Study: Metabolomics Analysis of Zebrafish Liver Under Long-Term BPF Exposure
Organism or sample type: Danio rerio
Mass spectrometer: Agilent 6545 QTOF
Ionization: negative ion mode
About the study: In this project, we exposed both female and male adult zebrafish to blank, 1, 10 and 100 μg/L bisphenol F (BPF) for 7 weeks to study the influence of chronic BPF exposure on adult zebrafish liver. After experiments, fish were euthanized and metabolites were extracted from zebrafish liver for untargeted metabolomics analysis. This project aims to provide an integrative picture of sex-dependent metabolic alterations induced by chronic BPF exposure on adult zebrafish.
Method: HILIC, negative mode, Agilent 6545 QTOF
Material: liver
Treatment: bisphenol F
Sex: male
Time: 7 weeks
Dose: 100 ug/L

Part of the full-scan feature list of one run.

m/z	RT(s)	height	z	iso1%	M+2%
442.0	515	3.3e2	-	-	-
143.1	517	3.1e2	-	-	-
115.1	519	3.7e2	-	-	-
293.2	519	3.2e2	-	-	-
294.9	541	3.0e2	-	-	-
115.1	561	2.7e2	-	-	-
97.0	581	3.1e2	-	-	-
191.0	595	3.1e2	-	-	-
123.0	595	2.8e2	-	-	-
97.0	600	3.2e2	-	-	-
293.2	613	3.7e2	-	-	-
560.9	616	3.1e2	-	-	-
115.1	636	2.8e2	-	-	-
89.0	641	2.8e2	-	-	-
560.9	644	3.0e2	-	-	-
123.9	647	2.7e2	-	-	-
143.1	659	2.5e2	-	-	-
293.2	667	3.6e2	-	-	-
560.9	673	3.1e2	-	-	-
96.0	691	2.6e2	-	-	-
116.9	710	2.4e2	-	-	-
250.0	713	3.4e2	-	-	-
77.0	715	3.3e2	-	-	-
234.9	722	2.7e2	-	-	-
77.0	732	3.0e2	-	-	-
123.9	743	2.7e2	-	-	-
107.9	744	2.4e2	-	-	-
250.0	748	2.6e2	-	-	-
133.0	749	3.5e2	-	-	-
293.2	751	2.7e2	-	-	-
96.0	762	2.6e2	-	-	-
283.3	765	3.6e2	-	-	-
293.2	767	2.6e2	-	-	-
123.9	768	2.9e2	-	-	-
250.0	776	2.4e2	-	-	-
133.0	779	2.5e2	-	-	-
77.0	780	3.0e2	-	-	-
250.0	787	2.3e2	-	-	-
339.9	796	2.8e2	-	-	-
250.0	800	2.4e2	-	-	-
115.1	801	3.1e2	-	-	-
77.0	808	2.4e2	-	-	-
133.0	814	2.7e2	-	-	-
123.9	819	3.2e2	-	-	-
89.0	821	3.0e2	-	-	-
77.0	821	2.9e2	-	-	-
89.0	835	2.9e2	-	-	-
234.9	866	3.0e2	-	-	-
293.2	878	2.8e2	-	-	-
77.0	892	2.5e2	-	-	-
123.9	901	3.7e2	-	-	-
283.3	922	3.3e2	-	-	-
123.9	930	3.3e2	-	-	-
77.0	940	3.4e2	-	-	-
293.2	955	3.6e2	-	-	-
104.0	955	3.0e2	-	-	-
77.0	959	3.4e2	-	-	-
85.0	961	3.1e2	-	-	-
95.0	977	2.5e2	-	-	-
265.0	979	2.9e2	-	-	-
323.0	984	2.9e2	-	-	-
85.0	989	3.2e2	-	-	-
415.0	989	2.7e2	-	-	-
495.0	995	2.8e2	-	-	-
85.0	1002	3.3e2	-	-	-
183.0	1009	3.1e2	-	-	-
265.0	1017	3.1e2	-	-	-
325.0	1028	3.1e2	-	-	-
85.0	1040	3.0e2	-	-	-
129.0	1043	3.5e2	-	-	-
95.0	1051	3.1e2	-	-	-
183.0	1051	2.9e2	-	-	-
85.0	1056	3.2e2	-	-	-
265.0	1064	2.4e2	-	-	-
265.0	1078	2.7e2	-	-	-
95.0	1082	3.3e2	-	-	-
491.0	1089	3.4e2	-	-	-
85.0	1091	3.0e2	-	-	-
129.0	1106	2.9e2	-	-	-
325.0	1108	3.2e2	-	-	-
95.0	1120	3.4e2	-	-	-
183.0	1127	2.9e2	-	-	-
325.0	1129	3.1e2	-	-	-
957.0	1130	2.6e2	-	-	-
85.0	1138	3.1e2	-	-	-
246.0	1139	3.2e2	-	-	-
95.0	1140	2.8e2	-	-	-
196.0	1152	3.3e2	-	-	-
85.0	1156	3.6e2	-	-	-
129.0	1156	3.4e2	-	-	-
495.0	1161	2.5e2	-	-	-
183.0	1165	3.4e2	-	-	-
495.0	1202	2.5e2	-	-	-
95.0	1205	3.5e2	-	-	-
129.0	1213	3.4e2	-	-	-
85.0	1214	3.2e2	-	-	-
95.0	1221	3.4e2	-	-	-
196.0	1225	3.1e2	-	-	-
323.0	1226	2.4e2	-	-	-
85.0	1230	3.5e2	-	-	-
325.0	1235	3.2e2	-	-	-
196.0	1239	3.4e2	-	-	-
91.0	1239	3.0e2	-	-	-
957.0	1244	3.0e2	-	-	-
183.0	1248	2.6e2	-	-	-
129.0	1250	3.2e2	-	-	-
491.0	1253	3.4e2	-	-	-
85.0	1256	3.6e2	-	-	-
95.0	1257	3.4e2	-	-	-
495.0	1270	2.7e2	-	-	-
183.0	1273	2.3e2	-	-	-
491.0	1274	3.4e2	-	-	-
325.0	1287	3.0e2	-	-	-
957.0	1287	2.6e2	-	-	-
415.0	1296	2.4e2	-	-	-
495.0	1297	3.2e2	-	-	-
183.0	1299	2.8e2	-	-	-
95.0	1300	3.6e2	-	-	-
129.0	1322	3.7e2	-	-	-
95.0	1342	3.4e2	-	-	-
196.0	1344	3.6e2	-	-	-
129.0	1346	2.9e2	-	-	-
325.0	1347	3.2e2	-	-	-
495.0	1362	3.0e2	-	-	-
129.0	1363	2.9e2	-	-	-
196.0	1368	2.7e2	-	-	-
957.0	1386	2.9e2	-	-	-
495.0	1391	3.0e2	-	-	-
325.0	1394	3.3e2	-	-	-
183.0	1402	2.7e2	-	-	-
129.0	1421	3.6e2	-	-	-
325.0	1428	2.9e2	-	-	-
957.0	1434	2.8e2	-	-	-
